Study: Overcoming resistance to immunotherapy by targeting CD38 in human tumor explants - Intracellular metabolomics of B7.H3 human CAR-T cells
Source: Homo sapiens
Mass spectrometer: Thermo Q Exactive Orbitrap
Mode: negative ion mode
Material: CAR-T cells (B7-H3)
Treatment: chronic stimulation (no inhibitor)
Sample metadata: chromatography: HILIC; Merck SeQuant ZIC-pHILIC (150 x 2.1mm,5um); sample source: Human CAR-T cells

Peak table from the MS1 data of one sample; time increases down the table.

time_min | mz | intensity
0.99 | 174.067 | 4.9e5
0.99 | 185.083 | 4.9e5
0.99 | 167.057 | 4.8e5
0.99 | 165.041 | 4.7e5
0.99 | 217.073 | 4.7e5
0.99 | 241.084 | 4.6e5
0.99 | 230.104 | 4.6e5
0.99 | 200.058 | 4.6e5
0.99 | 114.019 | 4.6e5
0.99 | 243.100 | 4.6e5
0.99 | 164.083 | 4.6e5
0.99 | 153.030 | 4.4e5
0.99 | 210.078 | 4.4e5
0.99 | 255.100 | 4.3e5
0.99 | 213.089 | 4.3e5
0.99 | 158.036 | 4.3e5
0.99 | 162.031 | 4.3e5
0.99 | 96.009 | 4.3e5
0.99 | 212.094 | 4.3e5
0.99 | 176.058 | 4.2e5
0.99 | 211.073 | 4.1e5
0.99 | 112.015 | 4.0e5
0.99 | 229.084 | 4.0e5
0.99 | 180.041 | 4.0e5
0.99 | 149.036 | 3.9e5
0.99 | 183.067 | 3.9e5
0.99 | 230.068 | 3.8e5
0.99 | 244.084 | 3.8e5
0.99 | 196.063 | 3.8e5
0.99 | 115.051 | 3.7e5
0.99 | 143.036 | 3.6e5
0.99 | 190.062 | 3.6e5
0.99 | 199.062 | 3.5e5
0.99 | 223.074 | 3.4e5
0.99 | 189.042 | 3.3e5
0.99 | 194.057 | 3.3e5
0.99 | 185.047 | 3.2e5
0.99 | 239.105 | 3.2e5
0.99 | 94.030 | 3.1e5
0.99 | 110.025 | 3.1e5
0.99 | 215.069 | 2.9e5
0.99 | 155.036 | 2.9e5
0.99 | 100.004 | 2.9e5
0.99 | 242.104 | 2.9e5
0.99 | 226.073 | 2.9e5
0.99 | 174.042 | 2.9e5
0.99 | 188.093 | 2.9e5
0.99 | 182.047 | 2.8e5
0.99 | 237.089 | 2.7e5
0.99 | 240.089 | 2.7e5
0.99 | 139.015 | 2.7e5
0.99 | 172.051 | 2.7e5
0.99 | 126.020 | 2.5e5
0.99 | 215.093 | 2.4e5
0.99 | 144.020 | 2.3e5
0.99 | 82.030 | 2.2e5
0.99 | 212.057 | 2.2e5
0.99 | 215.057 | 2.2e5
0.99 | 204.053 | 2.2e5
0.99 | 213.078 | 2.2e5
0.99 | 165.030 | 2.0e5
0.99 | 216.052 | 2.0e5
0.99 | 101.035 | 2.0e5
0.99 | 242.068 | 2.0e5
0.99 | 214.109 | 2.0e5
0.99 | 201.042 | 1.9e5
0.99 | 174.031 | 1.9e5
0.99 | 208.073 | 1.9e5
0.99 | 178.026 | 1.8e5
0.99 | 219.052 | 1.8e5
0.99 | 186.042 | 1.7e5
0.99 | 87.020 | 1.7e5
0.99 | 224.094 | 1.7e5
1.19 | 145.052 | 9.5e5
1.19 | 121.052 | 8.8e5
1.19 | 171.067 | 6.5e5
1.19 | 148.051 | 6.2e5
1.19 | 163.062 | 5.5e5
1.19 | 133.052 | 4.4e5
1.19 | 175.062 | 4.3e5
1.19 | 159.067 | 4.2e5
1.19 | 118.041 | 3.6e5
1.19 | 173.083 | 3.0e5
1.19 | 108.020 | 2.6e5
1.19 | 202.073 | 2.5e5
1.19 | 160.063 | 1.9e5
1.19 | 144.056 | 1.8e5
1.19 | 225.089 | 1.8e5
1.35 | 132.056 | 1.3e6
1.37 | 96.977 | 6.0e5
1.55 | 96.977 | 6.5e5
1.57 | 812.547 | 2.2e5
1.57 | 465.304 | 2.1e5
1.59 | 883.537 | 4.5e5
1.59 | 861.552 | 3.3e5
1.59 | 788.550 | 3.2e5
1.59 | 911.567 | 2.7e5
1.59 | 909.551 | 1.8e5
1.61 | 722.515 | 8.3e5
1.61 | 766.543 | 6.7e5
1.61 | 774.546 | 5.0e5
1.61 | 870.589 | 4.9e5
1.61 | 776.561 | 3.5e5
1.61 | 772.531 | 3.5e5
1.61 | 773.536 | 3.0e5
1.61 | 764.526 | 3.0e5
1.61 | 742.540 | 2.9e5
1.61 | 836.547 | 2.8e5
1.61 | 834.530 | 2.6e5
1.61 | 810.531 | 2.4e5
1.61 | 848.603 | 2.4e5
1.61 | 872.603 | 2.3e5
1.61 | 894.589 | 1.8e5
1.61 | 786.532 | 1.7e5
1.61 | 913.581 | 1.7e5
1.62 | 820.573 | 1.2e6
1.62 | 748.532 | 1.1e6
1.62 | 846.590 | 8.6e5
1.62 | 421.226 | 7.3e5
1.62 | 750.547 | 6.9e5
1.62 | 746.514 | 5.1e5
1.62 | 473.282 | 4.5e5
1.62 | 868.573 | 3.8e5
1.62 | 485.280 | 3.6e5
1.62 | 697.293 | 3.1e5
1.62 | 489.277 | 2.7e5
1.62 | 822.579 | 1.8e5
1.62 | 896.604 | 1.7e5
1.64 | 818.557 | 3.6e5
1.64 | 311.295 | 2.1e5
1.64 | 806.593 | 1.7e5
1.66 | 91.030 | 1.4e6
1.66 | 173.046 | 1.4e6
1.66 | 130.041 | 1.4e6
1.66 | 166.062 | 1.4e6
1.66 | 95.025 | 1.4e6
1.66 | 137.035 | 1.4e6
1.66 | 164.046 | 1.3e6
1.66 | 187.062 | 1.3e6
1.66 | 160.051 | 1.3e6
1.66 | 198.078 | 1.3e6
1.66 | 172.063 | 1.3e6
1.66 | 110.036 | 1.3e6
1.66 | 111.020 | 1.3e6
1.66 | 121.041 | 1.3e6
1.66 | 173.083 | 1.3e6
1.66 | 191.057 | 1.2e6
1.66 | 123.056 | 1.2e6
1.66 | 165.040 | 1.2e6
1.66 | 119.025 | 1.2e6
1.66 | 135.067 | 1.2e6
1.66 | 138.067 | 1.2e6
1.66 | 200.094 | 1.2e6
1.66 | 193.073 | 1.1e6
1.66 | 190.073 | 1.1e6
1.66 | 225.089 | 1.1e6
1.66 | 214.073 | 1.1e6
1.66 | 201.078 | 1.1e6
1.66 | 205.073 | 1.1e6
1.66 | 146.036 | 1.1e6
1.66 | 113.035 | 1.1e6
1.66 | 228.089 | 1.1e6
1.66 | 97.041 | 1.0e6
1.66 | 178.062 | 1.0e6
1.66 | 140.046 | 1.0e6
1.66 | 150.031 | 1.0e6
1.66 | 123.020 | 9.6e5
1.66 | 105.046 | 9.6e5
1.66 | 92.025 | 9.5e5
1.66 | 160.062 | 9.5e5
1.66 | 184.062 | 9.3e5
1.66 | 176.046 | 9.2e5
1.66 | 158.047 | 9.1e5
1.66 | 138.031 | 9.0e5
1.66 | 98.025 | 9.0e5
1.66 | 146.072 | 8.7e5
1.66 | 151.062 | 8.2e5
1.66 | 144.056 | 8.2e5
1.66 | 191.093 | 8.1e5
1.66 | 154.062 | 8.1e5
1.66 | 133.040 | 7.9e5
1.66 | 120.020 | 7.8e5
1.66 | 139.051 | 7.7e5
1.66 | 177.041 | 7.6e5
1.66 | 232.924 | 7.6e5
1.66 | 204.089 | 7.5e5
1.66 | 135.056 | 7.3e5
1.66 | 165.078 | 7.2e5
1.66 | 230.104 | 7.2e5
1.66 | 210.078 | 7.0e5
1.66 | 185.083 | 7.0e5
1.66 | 255.100 | 6.9e5
1.66 | 81.046 | 6.9e5
1.66 | 200.057 | 6.8e5
1.66 | 203.093 | 6.8e5
1.66 | 203.057 | 6.8e5
1.66 | 162.031 | 6.7e5
1.66 | 108.057 | 6.6e5
1.66 | 164.083 | 6.6e5
1.66 | 243.099 | 6.6e5
1.66 | 151.051 | 6.5e5
1.66 | 99.020 | 6.5e5
1.66 | 135.031 | 6.4e5
1.66 | 111.056 | 6.4e5
1.66 | 241.084 | 6.3e5
1.66 | 188.057 | 6.3e5
1.66 | 244.083 | 6.3e5
1.66 | 180.077 | 6.2e5
1.66 | 211.073 | 6.2e5
1.66 | 134.072 | 6.2e5
1.66 | 212.094 | 6.1e5
1.66 | 199.062 | 6.1e5
1.66 | 174.067 | 5.8e5
1.66 | 162.078 | 5.7e5
1.66 | 159.031 | 5.6e5
1.66 | 185.046 | 5.6e5
1.66 | 221.068 | 5.5e5
1.66 | 114.019 | 5.5e5
1.66 | 90.010 | 5.5e5
1.66 | 190.062 | 5.4e5
1.66 | 117.020 | 5.3e5
1.66 | 93.009 | 5.3e5
1.66 | 96.009 | 5.2e5
1.66 | 199.073 | 5.1e5
1.66 | 135.020 | 5.1e5
1.66 | 116.025 | 4.8e5
1.66 | 196.063 | 4.8e5
1.66 | 258.099 | 4.8e5
1.66 | 141.067 | 4.8e5
1.66 | 192.077 | 4.8e5
1.66 | 167.057 | 4.7e5
1.66 | 112.040 | 4.7e5
1.66 | 259.094 | 4.5e5
1.66 | 242.104 | 4.5e5
1.66 | 158.036 | 4.4e5
1.66 | 153.030 | 4.4e5
1.66 | 223.073 | 4.3e5
1.66 | 239.105 | 4.2e5
1.66 | 237.089 | 4.2e5
1.66 | 189.041 | 4.0e5
1.66 | 112.015 | 4.0e5
1.66 | 188.094 | 3.9e5
1.66 | 158.072 | 3.9e5
1.66 | 86.025 | 3.8e5
1.66 | 174.042 | 3.7e5
1.66 | 208.072 | 3.7e5
1.66 | 182.047 | 3.6e5
1.66 | 88.004 | 3.6e5
1.66 | 269.115 | 3.6e5
1.66 | 253.084 | 3.4e5
1.66 | 139.015 | 3.4e5
1.66 | 212.057 | 3.4e5
1.66 | 156.056 | 3.3e5
1.66 | 110.024 | 3.3e5
1.66 | 231.088 | 3.1e5
1.66 | 172.051 | 3.0e5
1.66 | 254.116 | 2.9e5
1.66 | 201.041 | 2.9e5
1.66 | 224.093 | 2.7e5
1.66 | 251.104 | 2.6e5
1.66 | 144.020 | 2.1e5
1.66 | 269.248 | 2.0e5
1.68 | 767.546 | 3.3e5
1.68 | 792.542 | 2.9e5
1.68 | 854.595 | 2.7e5
1.68 | 441.252 | 2.6e5
1.68 | 828.577 | 1.7e5
1.70 | 671.143 | 7.5e5
1.70 | 313.078 | 7.1e5
1.70 | 279.163 | 6.7e5
1.70 | 397.226 | 5.7e5
1.70 | 847.593 | 4.0e5
1.70 | 842.559 | 3.3e5
1.70 | 297.243 | 3.0e5
1.70 | 844.574 | 2.7e5
1.70 | 323.189 | 2.7e5
1.70 | 869.578 | 2.6e5
1.70 | 422.230 | 2.3e5
1.70 | 367.215 | 2.1e5
1.70 | 253.217 | 1.7e5
1.72 | 435.957 | 8.9e5
1.72 | 309.174 | 8.0e5
1.72 | 353.200 | 6.7e5
1.72 | 281.248 | 6.3e5
1.72 | 821.576 | 5.9e5
1.72 | 763.564 | 5.8e5
1.74 | 471.117 | 6.7e5
1.74 | 485.133 | 6.4e5
1.74 | 281.134 | 5.8e5
1.74 | 293.142 | 4.1e5
1.74 | 183.011 | 3.8e5
1.74 | 672.405 | 3.5e5
1.74 | 686.423 | 3.2e5
1.74 | 241.217 | 2.4e5
1.74 | 499.148 | 2.4e5
1.74 | 369.980 | 1.8e5
1.76 | 323.168 | 4.6e5
1.76 | 341.179 | 3.7e5
1.76 | 339.163 | 3.1e5
1.78 | 283.137 | 1.3e6
1.78 | 309.152 | 9.9e5
1.78 | 295.137 | 9.5e5
1.78 | 269.211 | 7.2e5
1.78 | 327.163 | 6.6e5
1.78 | 325.147 | 4.8e5
1.78 | 280.952 | 4.3e5
1.78 | 313.148 | 4.2e5
1.78 | 269.121 | 3.7e5
1.78 | 249.153 | 2.8e5
1.78 | 281.142 | 2.7e5
1.78 | 205.159 | 2.6e5
1.78 | 385.178 | 2.1e5
1.78 | 275.168 | 2.0e5
1.78 | 307.137 | 2.0e5
1.78 | 329.142 | 1.8e5
1.78 | 196.984 | 1.7e5
1.80 | 413.196 | 1.2e6
1.80 | 223.028 | 1.0e6
1.80 | 227.201 | 7.4e5
1.80 | 279.123 | 6.7e5
1.80 | 265.156 | 4.4e5
1.80 | 311.132 | 3.9e5
1.80 | 269.085 | 3.5e5
1.80 | 277.144 | 2.5e5
1.80 | 271.227 | 2.4e5
1.82 | 225.071 | 9.7e5
1.82 | 257.175 | 5.6e5
1.82 | 255.069 | 3.7e5
1.82 | 240.058 | 2.7e5
1.82 | 528.272 | 2.6e5
1.82 | 293.121 | 1.8e5
1.84 | 267.105 | 2.0e5
1.84 | 299.026 | 1.7e5
1.86 | 216.124 | 1.3e6
1.86 | 199.170 | 4.4e5
1.89 | 222.040 | 9.1e5
1.89 | 241.053 | 4.6e5
1.89 | 276.070 | 1.7e5
1.91 | 185.154 | 5.2e5
1.91 | 253.144 | 1.8e5
1.91 | 261.058 | 1.7e5
1.93 | 131.036 | 1.2e6
1.93 | 175.062 | 1.1e6
1.93 | 111.020 | 1.0e6
1.93 | 125.035 | 9.8e5
1.93 | 124.051 | 9.6e5
1.93 | 95.025 | 9.1e5
1.93 | 108.020 | 9.1e5
1.93 | 91.030 | 8.8e5
1.93 | 179.057 | 8.6e5
1.93 | 137.035 | 8.4e5
1.93 | 150.067 | 8.4e5
1.93 | 133.052 | 8.0e5
1.93 | 107.025 | 7.9e5
1.93 | 98.025 | 7.6e5
1.93 | 164.046 | 7.6e5
1.93 | 82.041 | 7.6e5
1.93 | 118.041 | 7.4e5
1.93 | 149.047 | 7.3e5
1.93 | 110.036 | 7.2e5
1.93 | 120.056 | 7.1e5
1.93 | 232.924 | 6.7e5
1.93 | 166.062 | 6.7e5
1.93 | 162.067 | 6.6e5
1.93 | 147.067 | 6.4e5
1.93 | 113.035 | 6.4e5
1.93 | 299.114 | 6.2e5
1.93 | 97.040 | 6.2e5
1.93 | 189.078 | 6.0e5
1.93 | 92.025 | 5.9e5
1.93 | 161.047 | 5.8e5
1.93 | 123.020 | 5.7e5
1.93 | 99.020 | 5.5e5
1.93 | 138.031 | 5.4e5
1.93 | 187.062 | 5.2e5
1.93 | 177.078 | 5.1e5
1.93 | 150.031 | 5.1e5
1.93 | 191.057 | 5.0e5
1.93 | 130.041 | 4.9e5
1.93 | 135.067 | 4.8e5
1.93 | 202.073 | 4.8e5
1.93 | 205.073 | 4.7e5
1.93 | 119.025 | 4.6e5
1.93 | 139.051 | 4.6e5
1.93 | 173.046 | 4.6e5
1.93 | 160.051 | 4.5e5
1.93 | 120.020 | 4.3e5
1.93 | 176.046 | 4.1e5
1.93 | 96.009 | 4.1e5
1.93 | 190.073 | 3.9e5
1.93 | 178.062 | 3.9e5
1.93 | 153.030 | 3.7e5
1.93 | 216.089 | 3.7e5
1.93 | 214.073 | 3.6e5
1.93 | 218.068 | 3.5e5
1.93 | 203.057 | 3.5e5
1.93 | 162.031 | 3.5e5
1.93 | 146.036 | 3.2e5
1.93 | 188.057 | 3.2e5
1.93 | 201.078 | 3.1e5
